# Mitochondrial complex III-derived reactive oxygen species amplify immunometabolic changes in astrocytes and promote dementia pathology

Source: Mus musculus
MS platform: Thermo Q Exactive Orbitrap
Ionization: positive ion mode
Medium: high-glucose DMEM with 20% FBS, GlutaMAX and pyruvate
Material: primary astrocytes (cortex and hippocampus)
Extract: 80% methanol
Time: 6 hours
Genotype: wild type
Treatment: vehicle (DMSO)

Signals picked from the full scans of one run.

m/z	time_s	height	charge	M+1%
266.020	629	2.9e5	-	-
108.011	629	2.5e5	-	-
648.048	629	2.1e5	-	-
142.050	629	9.0e4	-	-
79.671	629	6.6e4	-	-
154.980	631	4.1e5	-	-
785.077	631	4.1e5	-	-
190.118	631	4.0e5	-	-
556.053	631	3.9e5	1	26
550.062	631	3.8e5	-	-
85.052	631	3.5e5	-	-
398.032	631	3.5e5	-	-
294.060	631	3.0e5	-	-
664.056	631	2.9e5	-	-
626.079	631	2.4e5	-	-
74.023	631	2.4e5	-	-
312.116	631	1.2e5	-	-
341.044	631	1.0e5	-	-
113.071	631	6.8e4	-	-
495.061	632	4.3e5	-	-
75.031	632	3.6e5	-	-
112.039	632	3.3e5	-	-
229.066	632	3.2e5	-	-
201.015	632	2.3e5	-	-
315.114	632	2.3e5	-	-
79.005	632	1.3e5	-	-
102.078	632	1.1e5	-	-
79.449	632	1.1e5	-	-
419.074	632	1.1e5	-	-
151.047	633	4.8e5	-	-
658.064	633	4.7e5	-	-
662.059	633	4.2e5	-	-
397.044	633	2.6e5	-	-
246.976	633	2.3e5	-	-
80.049	633	1.3e5	-	-
88.063	633	1.1e5	-	-
714.563	633	7.5e4	-	-
78.783	633	5.3e4	-	-
185.032	634	5.4e5	-	-
152.983	634	5.3e5	-	-
76.076	634	4.6e5	-	-
872.075	634	2.9e5	1	81
603.063	634	2.6e5	-	-
233.113	634	2.5e5	-	-
294.987	634	2.3e5	-	-
210.072	634	2.1e5	-	-
333.085	634	2.1e5	-	-
141.006	634	1.4e5	-	-
660.062	635	4.4e5	-	-
169.985	635	4.3e5	-	-
718.058	635	3.5e5	-	-
172.073	635	3.0e5	-	-
179.074	635	9.8e4	-	-
332.094	635	8.3e4	-	-
87.044	636	3.0e5	-	-
339.047	636	2.5e5	-	-
875.070	636	1.9e5	-	-
419.551	636	1.8e5	-	-
138.055	636	1.2e5	-	-
86.060	638	2.8e5	-	-
311.116	638	2.6e5	-	-
609.054	638	2.2e5	-	-
143.081	638	1.1e5	-	-
114.066	639	5.3e5	-	-
232.042	639	2.3e5	-	-
195.010	639	1.8e5	-	-
445.054	639	1.2e5	-	-
713.565	639	1.0e5	-	-
708.072	639	8.5e4	-	-
231.045	639	7.3e4	-	-
294.118	640	1.5e5	-	-
871.075	640	1.2e5	-	-
337.050	640	1.1e5	-	-
549.064	640	1.0e5	-	-
184.030	641	2.8e5	-	-
170.993	641	8.6e4	-	-
604.063	641	8.2e4	-	-
287.932	641	8.1e4	-	-
152.070	641	6.7e4	-	-
247.973	641	4.5e4	-	-
148.096	642	1.2e5	-	-
139.086	642	1.1e5	-	-
358.146	642	4.1e4	-	-
343.546	643	1.6e5	-	-
289.929	643	7.8e4	-	-
223.081	643	6.0e4	-	-
307.062	643	5.6e4	-	-
124.039	645	2.3e5	-	-
200.962	645	1.8e5	-	-
198.965	645	1.6e5	-	-
258.117	645	1.1e5	-	-
192.065	645	7.7e4	-	-
127.039	645	7.6e4	-	-
172.990	645	6.4e4	-	-
136.075	645	6.1e4	-	-
264.107	645	6.0e4	-	-
266.123	646	5.1e5	1	20
146.980	646	2.7e5	-	-
168.043	646	1.8e5	-	-
87.055	646	1.7e5	-	-
116.034	646	1.6e5	-	-
73.789	646	1.5e5	-	-
542.068	646	1.2e5	-	-
141.006	646	1.2e5	-	-
564.037	646	1.1e5	-	-
546.026	646	1.0e5	-	-
198.097	646	9.7e4	-	-
137.065	646	9.3e4	-	-
181.097	646	8.1e4	-	-
201.054	647	1.5e5	-	-
364.059	647	1.1e5	2	58
686.591	647	7.1e4	-	-
234.097	647	6.8e4	-	-
143.003	647	6.8e4	-	-
327.007	647	5.2e4	-	-
686.097	648	4.4e5	-	-
146.045	648	3.7e5	-	-
156.069	648	2.4e5	-	-
180.061	648	2.2e5	-	-
392.046	648	1.6e5	-	-
175.012	648	1.2e5	-	-
221.088	648	1.2e5	-	-
221.038	648	1.1e5	-	-
80.948	648	9.0e4	-	-
157.061	648	9.0e4	-	-
158.030	648	7.8e4	-	-
361.153	648	6.8e4	-	-
381.062	648	6.6e4	-	-
320.090	649	3.7e5	-	-
313.064	649	3.4e5	-	-
462.058	649	3.0e5	2	57
675.101	649	2.9e5	2	55
390.050	649	2.5e5	-	-
214.067	649	2.2e5	-	-
147.095	649	1.4e5	-	-
350.101	649	1.3e5	-	-
145.061	649	1.0e5	-	-
119.058	649	1.0e5	-	-
236.049	649	7.3e4	-	-
412.106	649	5.7e4	-	-
172.152	649	3.9e4	-	-
155.042	651	3.1e5	-	-
288.105	651	2.8e5	-	-
323.144	651	2.2e5	-	-
210.087	651	2.2e5	-	-
204.134	651	1.9e5	-	-
246.156	651	1.8e5	-	-
320.036	651	1.6e5	-	-
335.046	651	1.4e5	-	-
99.055	651	1.3e5	-	-
568.184	651	1.3e5	-	-
181.108	651	1.3e5	-	-
154.016	651	1.1e5	-	-
77.036	651	1.1e5	-	-
183.033	651	1.0e5	-	-
266.059	651	9.7e4	-	-
106.086	651	8.2e4	-	-
168.076	651	6.9e4	-	-
175.107	651	6.4e4	-	-
73.788	651	5.8e4	-	-
142.948	651	5.7e4	-	-
451.074	652	5.4e5	2	50
188.066	652	4.9e5	-	-
360.149	652	4.6e5	-	-
239.138	652	4.4e5	1	18
180.086	652	4.1e5	-	-
413.102	652	3.1e5	-	-
203.051	652	1.8e5	-	-
558.602	652	1.7e5	-	-
569.588	652	1.5e5	2	92
265.069	652	1.2e5	-	-
732.552	652	1.1e5	-	-
363.047	652	1.1e5	-	-
475.069	652	9.8e4	-	-
161.128	652	9.0e4	-	-
325.112	652	8.8e4	-	-
145.049	652	8.7e4	-	-
771.263	652	8.1e4	-	-
217.060	652	8.1e4	-	-
158.083	652	7.3e4	-	-
237.196	652	6.6e4	-	-
106.046	653	4.6e5	-	-
254.019	653	4.2e5	-	-
249.095	653	4.2e5	-	-
453.087	653	3.6e5	1	32
190.107	653	3.5e5	-	-
189.087	653	2.7e5	-	-
106.045	653	1.9e5	-	-
273.108	653	1.8e5	-	-
298.053	653	1.8e5	-	-
182.081	653	1.8e5	-	-
263.073	653	1.5e5	-	-
901.146	653	1.5e5	-	-
294.040	653	1.5e5	-	-
342.072	653	1.4e5	-	-
173.021	653	1.4e5	-	-
112.087	653	1.3e5	-	-
879.170	653	1.2e5	-	-
210.072	653	1.2e5	-	-
475.083	653	1.1e5	-	-
345.126	653	1.1e5	-	-
231.064	653	1.1e5	-	-
159.157	653	9.8e4	-	-
253.033	653	9.3e4	-	-
97.076	653	8.0e4	-	-
453.101	654	3.7e5	-	-
154.044	654	3.6e5	-	-
418.192	654	3.3e5	-	-
229.067	654	3.1e5	-	-
105.042	654	3.1e5	-	-
349.117	654	3.1e5	-	-
195.003	654	3.0e5	-	-
365.057	654	2.7e5	-	-
194.117	654	2.4e5	-	-
810.598	654	1.7e5	1	49
228.111	654	1.5e5	-	-
289.048	654	1.4e5	-	-
272.171	654	1.3e5	-	-
407.052	654	1.3e5	-	-
220.063	654	1.3e5	-	-
172.060	654	1.2e5	-	-
244.092	654	1.1e5	-	-
156.085	654	1.1e5	-	-
115.094	654	8.9e4	-	-
210.022	654	8.8e4	-	-
126.066	654	8.7e4	-	-
77.281	654	8.7e4	-	-
118.050	654	7.5e4	-	-
348.088	654	7.3e4	-	-
139.050	654	7.1e4	-	-
188.040	655	4.4e5	-	-
107.047	655	3.6e5	-	-
244.077	655	3.6e5	-	-
150.058	655	2.0e5	-	-
306.061	655	2.0e5	-	-
170.096	655	1.7e5	-	-
128.032	655	1.5e5	-	-
114.055	655	1.4e5	-	-
362.101	655	1.4e5	-	-
558.130	655	1.2e5	-	-
205.022	655	1.2e5	-	-
115.086	655	1.2e5	-	-
492.081	655	8.5e4	-	-
177.123	655	8.0e4	-	-
99.074	655	7.2e4	-	-
392.287	655	7.1e4	-	-
213.094	655	5.7e4	-	-
175.119	656	5.4e5	-	-
150.014	656	5.1e5	-	-
448.117	656	4.8e5	1	28
218.150	656	4.7e5	-	-
255.043	656	3.7e5	-	-
185.032	656	3.4e5	-	-
381.079	656	3.3e5	-	-
147.112	656	3.2e5	-	-
360.086	656	2.7e5	-	-
294.061	656	2.3e5	-	-
72.081	656	2.2e5	-	-
470.100	656	1.7e5	-	-
470.085	656	1.6e5	-	-
89.043	656	1.4e5	-	-
151.047	656	1.2e5	-	-
288.118	656	1.1e5	-	-
441.051	656	9.5e4	-	-
82.052	656	8.4e4	-	-
284.171	656	8.4e4	-	-
241.154	656	7.9e4	-	-
791.126	656	6.8e4	-	-
347.084	658	5.3e5	-	-
234.076	658	4.6e5	-	-
89.107	658	4.5e5	-	-
106.047	658	4.2e5	-	-
113.071	658	2.8e5	-	-
378.115	658	2.4e5	-	-
146.165	658	2.3e5	-	-
184.027	658	2.0e5	-	-
220.081	658	2.0e5	-	-
261.144	658	2.0e5	-	-
385.128	658	1.7e5	-	-
259.113	658	1.7e5	-	-
178.058	658	1.6e5	-	-
296.070	658	1.5e5	-	-
382.068	658	1.5e5	-	-
204.086	658	1.4e5	-	-
465.115	658	1.3e5	-	-
356.078	658	9.9e4	-	-
340.101	658	9.5e4	-	-
317.095	658	9.2e4	-	-
276.166	658	8.7e4	-	-
264.089	658	8.6e4	-	-
812.611	658	7.2e4	-	-
267.022	658	6.9e4	-	-
224.087	658	6.0e4	-	-
194.084	659	5.3e5	-	-
103.086	659	2.1e5	-	-
160.060	659	1.7e5	-	-
177.100	659	1.6e5	-	-
782.566	659	1.0e5	-	-
808.582	659	1.0e5	-	-
146.081	659	1.0e5	-	-
133.097	659	9.3e4	-	-
152.032	659	9.3e4	-	-
141.066	659	8.0e4	-	-
244.165	659	7.7e4	-	-
248.160	659	7.0e4	-	-
102.066	659	6.4e4	-	-
158.092	659	6.0e4	-	-
190.038	659	5.7e4	-	-
99.784	659	5.4e4	-	-
340.027	660	4.1e5	-	-
199.144	660	4.1e5	-	-
250.051	660	2.5e5	-	-
276.048	660	1.4e5	-	-
272.073	660	8.6e4	-	-
149.023	660	6.2e4	-	-
263.049	661	3.8e5	-	-
421.110	661	2.6e5	-	-
290.084	661	2.3e5	-	-
200.103	661	1.1e5	-	-
215.114	661	8.1e4	-	-
137.082	661	6.6e4	-	-
332.192	661	5.6e4	-	-
399.130	662	5.1e5	-	-
241.129	662	4.6e5	-	-
124.999	662	4.1e5	-	-
352.111	662	3.6e5	1	17
416.127	662	2.2e5	-	-
284.032	662	1.2e5	-	-
270.148	662	1.1e5	-	-
548.170	662	8.1e4	-	-
256.092	662	6.9e4	-	-
421.097	662	6.0e4	-	-
348.070	664	4.7e5	-	-
222.029	664	4.4e5	-	-
381.150	664	1.8e5	-	-
86.096	664	1.6e5	-	-
394.118	664	1.4e5	-	-
443.139	664	1.3e5	-	-
473.150	664	7.4e4	-	-
359.168	665	2.8e5	-	-
297.581	665	1.7e5	-	-
283.045	665	1.6e5	-	-
197.165	665	1.6e5	-	-
494.150	665	1.5e5	-	-
285.042	665	1.0e5	-	-
449.087	665	9.5e4	-	-
389.616	665	8.8e4	-	-
301.114	665	7.4e4	-	-
184.095	666	2.3e5	-	-
339.142	666	2.3e5	-	-
184.102	666	1.7e5	-	-
184.048	666	1.6e5	-	-
480.647	666	1.5e5	-	-
224.576	666	1.3e5	-	-
184.042	666	1.3e5	-	-
316.574	666	1.3e5	-	-
425.084	666	1.2e5	-	-
325.579	666	1.2e5	-	-
254.559	666	1.0e5	-	-
348.599	666	8.3e4	-	-
435.102	666	8.0e4	-	-
184.111	666	5.4e4	-	-
405.094	666	4.7e4	-	-
128.107	666	4.0e4	-	-
202.180	667	3.5e5	-	-
215.571	667	3.1e5	-	-
124.024	667	2.6e5	-	-
469.656	667	2.3e5	2	72
347.155	667	2.0e5	-	-
451.120	667	1.4e5	-	-
335.579	667	1.3e5	-	-
287.589	667	9.8e4	-	-
515.122	667	4.6e4	-	-
242.126	668	5.4e5	-	-
84.064	668	2.1e5	-	-
266.063	668	1.8e5	-	-
531.135	668	1.8e5	-	-
531.665	668	1.8e5	-	-
91.783	668	1.7e5	-	-
425.043	668	1.3e5	-	-
210.100	668	1.3e5	-	-
441.175	668	1.0e5	-	-
943.648	668	1.0e5	-	-
685.206	668	9.0e4	-	-
377.150	668	5.3e4	-	-
183.061	670	4.2e5	-	-
307.090	670	4.1e5	-	-
166.026	670	3.6e5	-	-
696.194	670	2.9e5	1	50
84.044	670	2.6e5	-	-
140.011	670	2.1e5	-	-
542.654	670	1.8e5	2	85
440.132	670	1.5e5	2	33
176.139	670	1.4e5	-	-
635.187	670	1.0e5	-	-
284.073	670	1.0e5	-	-
674.222	670	9.6e4	-	-
744.262	670	5.3e4	-	-
80.973	670	5.2e4	-	-
98.984	671	3.2e5	-	-
